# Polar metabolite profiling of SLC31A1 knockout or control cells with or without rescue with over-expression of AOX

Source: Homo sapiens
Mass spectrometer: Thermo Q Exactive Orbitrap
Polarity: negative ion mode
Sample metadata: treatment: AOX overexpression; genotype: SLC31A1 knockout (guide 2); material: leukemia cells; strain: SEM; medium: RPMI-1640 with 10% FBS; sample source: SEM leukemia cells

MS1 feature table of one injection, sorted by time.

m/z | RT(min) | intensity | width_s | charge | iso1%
557.082 | 11.07 | 2.0e5 | 17 | - | -
135.046 | 11.07 | 1.1e5 | 14 | - | -
280.961 | 11.07 | 8.7e4 | 8 | - | -
161.026 | 11.07 | 8.1e4 | 12 | - | -
334.011 | 11.09 | 1.5e6 | 10 | - | -
368.978 | 11.09 | 1.6e5 | 12 | - | -
245.994 | 11.09 | 1.1e5 | 8 | - | -
87.009 | 11.10 | 5.5e5 | 12 | - | -
246.990 | 11.10 | 5.5e5 | 5 | 1 | 13
263.022 | 11.10 | 3.8e5 | 9 | - | -
197.997 | 11.10 | 2.3e5 | 6 | - | -
291.017 | 11.10 | 2.3e5 | 11 | - | -
71.014 | 11.10 | 2.2e5 | 75 | - | -
235.046 | 11.10 | 2.0e5 | 20 | - | -
365.018 | 11.10 | 1.5e5 | 11 | 1 | 11
206.031 | 11.10 | 1.5e5 | 12 | - | -
285.073 | 11.10 | 1.5e5 | 6 | - | -
201.004 | 11.10 | 9.7e4 | 17 | - | -
166.054 | 11.10 | 9.0e4 | 37 | - | -
435.115 | 11.12 | 8.0e4 | 31 | - | -
149.009 | 11.12 | 7.8e5 | 14 | - | -
184.986 | 11.12 | 3.9e5 | 14 | - | -
121.003 | 11.12 | 2.1e5 | 12 | - | -
119.035 | 11.12 | 1.2e5 | 9 | - | -
106.996 | 11.15 | 1.4e6 | 70 | - | -
343.031 | 11.15 | 4.1e5 | 17 | - | -
197.996 | 11.15 | 2.5e5 | 14 | - | -
422.038 | 11.15 | 1.6e5 | 9 | - | -
197.913 | 11.15 | 1.2e5 | 38 | - | -
610.037 | 11.15 | 1.1e5 | 9 | - | -
146.018 | 11.18 | 1.3e5 | 28 | - | -
174.041 | 11.18 | 1.0e5 | 12 | - | -
121.041 | 11.18 | 9.7e4 | 46 | - | -
129.056 | 11.18 | 9.4e4 | 29 | - | -
112.988 | 11.20 | 4.3e5 | 14 | - | -
135.025 | 11.20 | 3.4e5 | 15 | - | -
265.057 | 11.20 | 3.4e5 | 13 | - | -
154.003 | 11.20 | 1.9e5 | 8 | - | -
127.999 | 11.20 | 1.9e5 | 24 | - | -
477.070 | 11.20 | 1.8e5 | 17 | - | -
78.959 | 11.20 | 1.6e5 | 9 | - | -
168.981 | 11.20 | 1.6e5 | 11 | - | -
426.070 | 11.20 | 1.6e5 | 28 | - | -
135.072 | 11.20 | 1.4e5 | 11 | - | -
239.004 | 11.20 | 9.7e4 | 21 | - | -
525.054 | 11.20 | 8.1e4 | 13 | - | -
197.995 | 11.23 | 2.6e5 | 23 | - | -
403.015 | 11.23 | 2.0e5 | 14 | - | -
154.996 | 11.23 | 1.3e5 | 15 | - | -
365.037 | 11.25 | 2.5e5 | 10 | 1 | 8
285.025 | 11.25 | 6.9e5 | 14 | - | -
483.044 | 11.25 | 5.8e5 | 8 | 1 | 15
291.053 | 11.25 | 1.8e5 | 12 | - | -
395.027 | 11.25 | 1.6e5 | 9 | - | -
193.008 | 11.25 | 1.5e5 | 57 | - | -
482.047 | 11.25 | 1.2e5 | 9 | - | -
495.044 | 11.25 | 1.2e5 | 9 | - | -
170.010 | 11.25 | 1.0e5 | 9 | - | -
292.068 | 11.25 | 1.0e5 | 39 | - | -
264.073 | 11.25 | 9.4e4 | 14 | - | -
179.020 | 11.25 | 9.1e4 | 26 | - | -
426.042 | 11.28 | 3.2e5 | 13 | - | -
153.990 | 11.28 | 1.8e5 | 9 | - | -
153.031 | 11.28 | 1.7e5 | 76 | - | -
237.025 | 11.28 | 1.2e5 | 12 | - | -
185.987 | 11.28 | 1.1e5 | 15 | - | -
241.036 | 11.28 | 1.0e5 | 15 | - | -
286.029 | 11.28 | 9.6e4 | 10 | - | -
744.087 | 11.28 | 8.7e4 | 12 | - | -
154.047 | 11.28 | 8.2e4 | 6 | - | -
337.022 | 11.30 | 3.4e5 | 8 | 1 | 11
439.034 | 11.30 | 1.8e5 | 11 | - | -
424.043 | 11.30 | 6.2e5 | 12 | - | -
193.036 | 11.30 | 4.1e5 | 14 | - | -
197.977 | 11.30 | 2.7e5 | 8 | - | -
295.068 | 11.30 | 2.1e5 | 28 | - | -
417.053 | 11.30 | 1.8e5 | 8 | - | -
200.998 | 11.30 | 1.4e5 | 67 | - | -
336.026 | 11.30 | 1.0e5 | 8 | - | -
172.958 | 11.30 | 9.1e4 | 26 | - | -
134.047 | 11.30 | 8.7e4 | 32 | - | -
497.059 | 11.30 | 8.7e4 | 8 | - | -
485.060 | 11.32 | 3.9e5 | 6 | 1 | 14
381.079 | 11.32 | 1.2e5 | 14 | 1 | 25
484.064 | 11.32 | 1.2e5 | 6 | - | -
129.019 | 11.33 | 1.7e6 | 6 | - | -
87.009 | 11.33 | 8.8e5 | 12 | - | -
100.988 | 11.33 | 7.0e5 | 6 | - | -
108.004 | 11.33 | 3.6e5 | 14 | - | -
280.039 | 11.33 | 1.8e5 | 12 | - | -
643.120 | 11.33 | 1.1e5 | 8 | - | -
140.035 | 11.33 | 1.0e5 | 28 | - | -
440.999 | 11.33 | 8.8e4 | 11 | - | -
381.049 | 11.35 | 1.0e6 | 15 | - | -
426.058 | 11.35 | 6.4e5 | 13 | - | -
362.085 | 11.35 | 5.5e5 | 15 | - | -
380.052 | 11.35 | 2.5e5 | 11 | - | -
443.014 | 11.35 | 1.9e5 | 11 | - | -
165.046 | 11.35 | 1.8e5 | 15 | - | -
391.053 | 11.35 | 1.4e5 | 34 | - | -
114.020 | 11.35 | 1.4e5 | 80 | - | -
286.920 | 11.35 | 1.2e5 | 99 | - | -
399.058 | 11.35 | 1.2e5 | 20 | - | -
148.033 | 11.35 | 1.0e5 | 21 | - | -
393.049 | 11.37 | 1.3e5 | 5 | - | -
439.022 | 11.37 | 8.9e4 | 14 | - | -
100.988 | 11.38 | 7.8e5 | 6 | - | -
265.020 | 11.38 | 4.7e5 | 3 | - | -
89.010 | 11.38 | 3.0e5 | 15 | - | -
88.965 | 11.38 | 2.9e5 | 6 | - | -
273.006 | 11.38 | 2.5e5 | 5 | - | -
410.103 | 11.38 | 2.2e5 | 25 | - | -
410.991 | 11.40 | 1.8e5 | 11 | - | -
290.948 | 11.41 | 5.6e5 | 12 | - | -
322.971 | 11.41 | 5.4e5 | 9 | 1 | 9
263.022 | 11.41 | 4.8e5 | 12 | 1 | 4
233.011 | 11.41 | 4.8e5 | 8 | - | -
441.051 | 11.41 | 4.4e5 | 14 | 1 | 11
301.021 | 11.41 | 3.8e5 | 11 | 1 | 15
132.995 | 11.41 | 3.7e5 | 15 | - | -
204.980 | 11.41 | 3.5e5 | 9 | - | -
304.000 | 11.41 | 3.5e5 | 10 | - | -
365.018 | 11.41 | 3.3e5 | 6 | - | -
221.939 | 11.41 | 2.9e5 | 9 | - | -
211.034 | 11.41 | 2.9e5 | 15 | - | -
235.027 | 11.41 | 2.8e5 | 13 | - | -
345.059 | 11.41 | 2.8e5 | 21 | - | -
340.983 | 11.41 | 2.7e5 | 11 | 1 | 8
245.011 | 11.41 | 2.5e5 | 9 | - | -
418.960 | 11.41 | 2.5e5 | 9 | - | -
261.006 | 11.41 | 2.2e5 | 11 | - | -
338.967 | 11.41 | 1.9e5 | 14 | - | -
202.942 | 11.41 | 1.8e5 | 12 | - | -
154.947 | 11.41 | 1.7e5 | 14 | - | -
149.955 | 11.41 | 1.6e5 | 11 | - | -
186.965 | 11.41 | 1.4e5 | 18 | - | -
130.966 | 11.41 | 1.4e5 | 14 | - | -
320.995 | 11.41 | 1.3e5 | 9 | - | -
222.944 | 11.41 | 1.3e5 | 9 | - | -
375.058 | 11.41 | 1.3e5 | 19 | - | -
382.052 | 11.41 | 1.1e5 | 17 | - | -
301.069 | 11.41 | 1.1e5 | 9 | - | -
429.059 | 11.41 | 1.1e5 | 11 | 1 | 35
322.011 | 11.41 | 9.8e4 | 6 | - | -
165.097 | 11.41 | 9.0e4 | 15 | - | -
244.015 | 11.41 | 8.6e4 | 8 | - | -
411.105 | 11.41 | 8.5e4 | 12 | - | -
173.026 | 11.41 | 8.3e4 | 9 | - | -
292.946 | 11.43 | 8.8e4 | 9 | - | -
128.968 | 11.43 | 7.2e5 | 14 | - | -
90.992 | 11.43 | 7.2e5 | 17 | - | -
321.009 | 11.43 | 2.5e5 | 21 | - | -
221.944 | 11.43 | 2.5e5 | 9 | - | -
165.033 | 11.43 | 1.7e5 | 14 | - | -
96.009 | 11.43 | 1.4e5 | 72 | - | -
88.979 | 11.43 | 1.2e5 | 6 | - | -
88.983 | 11.43 | 1.1e5 | 11 | - | -
251.077 | 11.43 | 1.1e5 | 8 | - | -
291.950 | 11.43 | 9.7e4 | 9 | - | -
419.068 | 11.43 | 9.4e4 | 7 | - | -
409.044 | 11.46 | 3.8e5 | 20 | - | -
88.966 | 11.46 | 3.0e5 | 14 | - | -
222.936 | 11.46 | 2.7e5 | 10 | - | -
200.953 | 11.46 | 2.6e5 | 14 | - | -
200.965 | 11.46 | 2.3e5 | 18 | - | -
254.991 | 11.46 | 2.1e5 | 15 | - | -
300.914 | 11.46 | 1.6e5 | 9 | - | -
467.086 | 11.46 | 1.5e5 | 17 | 1 | 11
226.932 | 11.46 | 1.5e5 | 8 | - | -
305.063 | 11.46 | 1.5e5 | 12 | - | -
262.025 | 11.46 | 1.2e5 | 11 | - | -
88.993 | 11.46 | 1.1e5 | 8 | - | -
129.969 | 11.46 | 1.1e5 | 14 | - | -
376.895 | 11.46 | 1.1e5 | 9 | - | -
364.021 | 11.46 | 1.0e5 | 10 | - | -
197.999 | 11.46 | 9.4e4 | 12 | - | -
277.018 | 11.48 | 1.0e5 | 20 | - | -
88.985 | 11.48 | 5.1e5 | 14 | - | -
204.999 | 11.48 | 5.1e5 | 18 | - | -
88.992 | 11.48 | 2.0e5 | 9 | - | -
215.056 | 11.48 | 1.8e5 | 20 | - | -
201.041 | 11.48 | 1.4e5 | 21 | - | -
155.035 | 11.48 | 1.3e5 | 21 | - | -
201.052 | 11.48 | 1.0e5 | 20 | - | -
397.042 | 11.48 | 9.4e4 | 14 | - | -
461.095 | 11.48 | 8.9e4 | 44 | - | -
257.982 | 11.51 | 1.2e6 | 5 | - | -
87.009 | 11.51 | 8.0e5 | 12 | - | -
422.027 | 11.51 | 5.9e5 | 5 | - | -
379.033 | 11.51 | 5.3e5 | 3 | - | -
396.961 | 11.51 | 4.4e5 | 3 | - | -
335.007 | 11.51 | 3.6e5 | 5 | - | -
110.970 | 11.51 | 2.9e5 | 21 | - | -
161.027 | 11.51 | 2.3e5 | 15 | - | -
137.036 | 11.51 | 2.0e5 | 387 | - | -
72.993 | 11.51 | 1.9e5 | 15 | - | -
228.997 | 11.51 | 1.6e5 | 5 | - | -
378.036 | 11.51 | 1.6e5 | 5 | - | -
78.959 | 11.51 | 1.5e5 | 20 | - | -
307.989 | 11.51 | 1.4e5 | 5 | - | -
424.055 | 11.51 | 1.4e5 | 17 | - | -
232.015 | 11.51 | 1.3e5 | 4 | - | -
323.007 | 11.51 | 1.3e5 | 3 | - | -
350.976 | 11.51 | 1.2e5 | 3 | - | -
137.024 | 11.51 | 1.2e5 | 259 | - | -
209.020 | 11.51 | 1.2e5 | 8 | - | -
166.975 | 11.51 | 1.1e5 | 11 | - | -
318.980 | 11.51 | 1.1e5 | 6 | - | -
231.051 | 11.51 | 1.0e5 | 21 | - | -
483.044 | 11.51 | 9.0e4 | 5 | - | -
273.006 | 11.53 | 2.5e5 | 6 | - | -
393.048 | 11.53 | 1.9e5 | 5 | - | -
291.017 | 11.53 | 1.1e5 | 4 | - | -
364.053 | 11.53 | 2.1e5 | 13 | - | -
408.047 | 11.53 | 1.3e5 | 15 | - | -
538.085 | 11.55 | 1.2e5 | 12 | - | -
203.020 | 11.56 | 8.9e5 | 17 | - | -
100.988 | 11.56 | 3.7e5 | 5 | - | -
153.990 | 11.56 | 2.0e5 | 9 | - | -
611.151 | 11.56 | 1.6e5 | 17 | - | -
165.033 | 11.56 | 1.1e5 | 9 | - | -
112.988 | 11.58 | 3.4e5 | 5 | - | -
210.973 | 11.58 | 3.2e5 | 29 | - | -
588.076 | 11.58 | 1.4e5 | 12 | - | -
426.098 | 11.58 | 1.0e5 | 19 | - | -
288.950 | 11.60 | 2.1e5 | 31 | - | -
452.082 | 11.60 | 1.7e5 | 12 | - | -
99.009 | 11.61 | 6.9e5 | 287 | - | -
265.020 | 11.61 | 4.8e5 | 3 | - | -
425.095 | 11.61 | 4.4e5 | 41 | - | -
231.015 | 11.61 | 2.6e5 | 21 | - | -
617.157 | 11.61 | 2.6e5 | 13 | 1 | 22
142.015 | 11.61 | 2.3e5 | 23 | - | -
235.010 | 11.61 | 1.8e5 | 11 | - | -
391.033 | 11.61 | 1.8e5 | 22 | - | -
363.094 | 11.61 | 1.7e5 | 12 | - | -
269.015 | 11.61 | 9.2e4 | 18 | - | -
175.017 | 11.61 | 9.1e4 | 8 | - | -
281.015 | 11.61 | 9.1e4 | 9 | - | -
159.030 | 11.61 | 8.4e4 | 21 | - | -
186.005 | 11.64 | 4.2e5 | 15 | - | -
336.058 | 11.64 | 2.2e5 | 26 | - | -
143.035 | 11.64 | 1.0e5 | 14 | - | -
157.014 | 11.64 | 9.1e4 | 14 | - | -
209.976 | 11.64 | 8.0e4 | 12 | - | -
96.960 | 11.66 | 1.5e6 | 6 | - | -
308.979 | 11.66 | 4.0e5 | 17 | - | -
272.041 | 11.66 | 2.0e5 | 12 | - | -
187.025 | 11.66 | 1.4e5 | 32 | - | -
118.942 | 11.66 | 1.2e5 | 9 | - | -
145.051 | 11.66 | 1.1e5 | 20 | - | -
78.958 | 11.66 | 9.6e4 | 12 | - | -
304.983 | 11.66 | 9.1e4 | 9 | - | -
261.073 | 11.66 | 7.9e4 | 14 | - | -
123.009 | 11.69 | 2.4e5 | 20 | - | -
347.026 | 11.69 | 2.2e5 | 14 | - | -
459.079 | 11.69 | 1.0e5 | 13 | - | -
611.114 | 11.69 | 9.5e4 | 14 | - | -
146.046 | 11.69 | 9.3e4 | 15 | - | -
328.980 | 11.69 | 8.1e4 | 11 | - | -
293.052 | 11.71 | 4.3e5 | 17 | - | -
217.036 | 11.71 | 5.3e5 | 18 | - | -
124.017 | 11.71 | 5.2e5 | 12 | - | -
211.002 | 11.71 | 1.7e5 | 23 | - | -
320.063 | 11.71 | 1.2e5 | 18 | 1 | 10
467.068 | 11.71 | 1.1e5 | 11 | - | -
460.052 | 11.71 | 8.1e4 | 9 | - | -
514.095 | 11.71 | 8.0e4 | 12 | - | -
170.010 | 11.71 | 7.9e4 | 15 | - | -
108.004 | 11.74 | 8.7e5 | 6 | - | -
313.004 | 11.74 | 8.1e5 | 37 | - | -
513.091 | 11.74 | 4.7e5 | 14 | - | -
365.037 | 11.74 | 2.9e5 | 18 | 1 | 18
125.024 | 11.74 | 2.8e5 | 29 | - | -
312.008 | 11.74 | 1.9e5 | 34 | - | -
261.025 | 11.74 | 1.6e5 | 14 | - | -
78.959 | 11.74 | 1.4e5 | 11 | - | -
390.982 | 11.74 | 1.3e5 | 43 | - | -
512.095 | 11.74 | 1.0e5 | 15 | - | -
166.055 | 11.74 | 9.4e4 | 15 | - | -
363.057 | 11.74 | 9.3e4 | 27 | - | -
448.079 | 11.74 | 8.7e4 | 18 | - | -
154.008 | 11.74 | 8.2e4 | 9 | - | -
351.038 | 11.76 | 3.9e5 | 12 | 1 | 15
350.042 | 11.76 | 8.3e4 | 13 | - | -
439.054 | 11.76 | 3.3e5 | 10 | - | -
449.075 | 11.76 | 2.3e5 | 14 | - | -
233.030 | 11.76 | 2.1e5 | 18 | - | -
214.985 | 11.76 | 1.8e5 | 17 | - | -
511.075 | 11.76 | 1.3e5 | 15 | - | -
463.987 | 11.76 | 1.1e5 | 15 | - | -
215.020 | 11.76 | 1.0e5 | 11 | - | -
449.058 | 11.76 | 1.0e5 | 15 | - | -
539.985 | 11.76 | 9.8e4 | 6 | - | -
362.085 | 11.78 | 7.6e5 | 12 | - | -
504.931 | 11.79 | 1.3e5 | 12 | - | -
172.025 | 11.79 | 9.4e4 | 15 | - | -
419.084 | 11.79 | 9.0e4 | 20 | - | -
288.918 | 11.79 | 8.3e4 | 6 | - | -
143.072 | 11.79 | 8.2e4 | 11 | - | -
150.002 | 11.79 | 8.1e4 | 29 | - | -
197.964 | 11.81 | 1.9e5 | 11 | - | -
124.998 | 11.81 | 1.0e5 | 11 | - | -
449.094 | 11.81 | 9.7e4 | 9 | - | -
227.202 | 11.81 | 9.7e4 | 17 | - | -
229.036 | 11.81 | 9.5e4 | 9 | - | -
300.037 | 11.81 | 9.4e4 | 26 | - | -
251.962 | 11.81 | 9.2e4 | 10 | - | -
409.064 | 11.81 | 8.8e4 | 4 | - | -
197.976 | 11.84 | 1.2e6 | 12 | - | -
153.990 | 11.84 | 7.1e5 | 12 | - | -
125.007 | 11.84 | 6.8e5 | 20 | - | -
154.003 | 11.84 | 4.8e5 | 12 | - | -
482.962 | 11.84 | 3.4e5 | 15 | - | -
318.047 | 11.84 | 2.9e5 | 33 | - | -
154.994 | 11.84 | 2.8e5 | 17 | - | -
139.994 | 11.84 | 2.4e5 | 17 | - | -
351.058 | 11.84 | 2.0e5 | 13 | - | -
198.009 | 11.84 | 1.9e5 | 5 | - | -
167.989 | 11.84 | 1.5e5 | 17 | - | -
305.064 | 11.84 | 1.4e5 | 9 | - | -
110.000 | 11.84 | 1.3e5 | 12 | - | -
161.036 | 11.84 | 1.2e5 | 17 | - | -
244.046 | 11.86 | 4.0e5 | 12 | - | -
199.991 | 11.86 | 1.4e6 | 17 | - | -
135.986 | 11.86 | 8.5e5 | 15 | - | -
154.997 | 11.86 | 7.6e5 | 15 | - | -
110.991 | 11.86 | 7.1e5 | 17 | - | -
125.995 | 11.86 | 6.7e5 | 18 | - | -
112.988 | 11.86 | 2.9e5 | 12 | - | -
212.989 | 11.86 | 2.6e5 | 17 | - | -
168.984 | 11.86 | 2.3e5 | 26 | - | -
219.969 | 11.86 | 2.0e5 | 21 | - | -
96.004 | 11.86 | 1.9e5 | 18 | - | -
201.982 | 11.86 | 1.8e5 | 63 | - | -
362.052 | 11.86 | 1.5e5 | 20 | - | -
290.968 | 11.86 | 1.4e5 | 11 | - | -
309.965 | 11.86 | 1.3e5 | 9 | - | -
197.996 | 11.89 | 1.5e6 | 11 | - | -
136.994 | 11.89 | 1.4e6 | 15 | - | -
197.979 | 11.89 | 1.1e6 | 6 | - | -
197.995 | 11.89 | 9.4e5 | 12 | - | -
154.003 | 11.89 | 7.7e5 | 12 | - | -
124.994 | 11.89 | 5.6e5 | 15 | - | -
153.989 | 11.89 | 3.8e5 | 17 | - | -
98.490 | 11.89 | 3.4e5 | 11 | - | -
138.986 | 11.89 | 3.1e5 | 18 | - | -
154.985 | 11.89 | 3.0e5 | 14 | - | -
193.024 | 11.89 | 1.9e5 | 17 | - | -
294.994 | 11.89 | 1.6e5 | 14 | - | -
126.986 | 11.89 | 1.2e5 | 15 | - | -
361.053 | 11.89 | 8.2e4 | 10 | - | -
198.986 | 11.92 | 9.7e5 | 17 | - | -
125.002 | 11.92 | 8.7e5 | 17 | - | -
151.994 | 11.92 | 7.8e5 | 18 | - | -
192.023 | 11.92 | 7.2e5 | 20 | - | -
200.986 | 11.92 | 7.0e5 | 18 | - | -
108.992 | 11.92 | 5.5e5 | 15 | - | -
212.003 | 11.92 | 4.3e5 | 111 | - | -
154.047 | 11.92 | 3.6e5 | 21 | - | -
156.996 | 11.92 | 3.2e5 | 15 | - | -
107.991 | 11.92 | 3.2e5 | 18 | - | -
185.009 | 11.92 | 1.8e5 | 28 | - | -
164.018 | 11.92 | 1.5e5 | 18 | - | -
123.986 | 11.92 | 1.2e5 | 14 | - | -
124.987 | 11.92 | 1.2e5 | 11 | - | -
156.004 | 11.92 | 1.2e5 | 8 | - | -
214.985 | 11.92 | 1.0e5 | 6 | - | -
422.066 | 11.92 | 1.0e5 | 14 | - | -
227.021 | 11.92 | 9.6e4 | 9 | - | -
426.069 | 11.92 | 8.9e4 | 14 | - | -
359.062 | 11.92 | 8.2e4 | 14 | - | -
338.990 | 11.94 | 1.4e6 | 17 | 1 | 9
197.978 | 11.94 | 1.2e6 | 12 | - | -
197.912 | 11.94 | 5.8e5 | 12 | - | -
198.064 | 11.94 | 3.9e5 | 6 | - | -
153.947 | 11.94 | 3.1e5 | 9 | - | -
154.050 | 11.94 | 1.9e5 | 5 | - | -
107.995 | 11.94 | 1.5e5 | 12 | - | -
170.995 | 11.94 | 1.3e5 | 6 | - | -
84.009 | 11.94 | 9.1e4 | 26 | - | -
288.036 | 11.94 | 8.0e4 | 3 | - | -
333.047 | 11.97 | 1.5e6 | 26 | - | -
154.004 | 11.97 | 6.2e5 | 14 | - | -
247.010 | 11.97 | 5.0e5 | 14 | - | -
359.026 | 11.97 | 5.0e5 | 15 | 1 | 21
421.063 | 11.97 | 4.2e5 | 20 | - | -
321.047 | 11.97 | 4.1e5 | 26 | - | -
248.974 | 11.97 | 2.2e5 | 18 | - | -
471.100 | 11.97 | 1.7e5 | 14 | - | -
583.117 | 11.97 | 1.5e5 | 20 | - | -
229.959 | 11.97 | 1.4e5 | 29 | - | -
497.079 | 11.97 | 1.2e5 | 53 | - | -
115.040 | 11.97 | 9.8e4 | 350 | - | -
146.025 | 11.97 | 9.7e4 | 357 | - | -
112.999 | 11.97 | 9.3e4 | 28 | - | -
379.034 | 11.99 | 1.1e6 | 3 | - | -
364.992 | 11.99 | 9.7e5 | 3 | 1 | 14
351.039 | 11.99 | 4.9e5 | 3 | - | -
259.987 | 11.99 | 4.1e5 | 6 | - | -
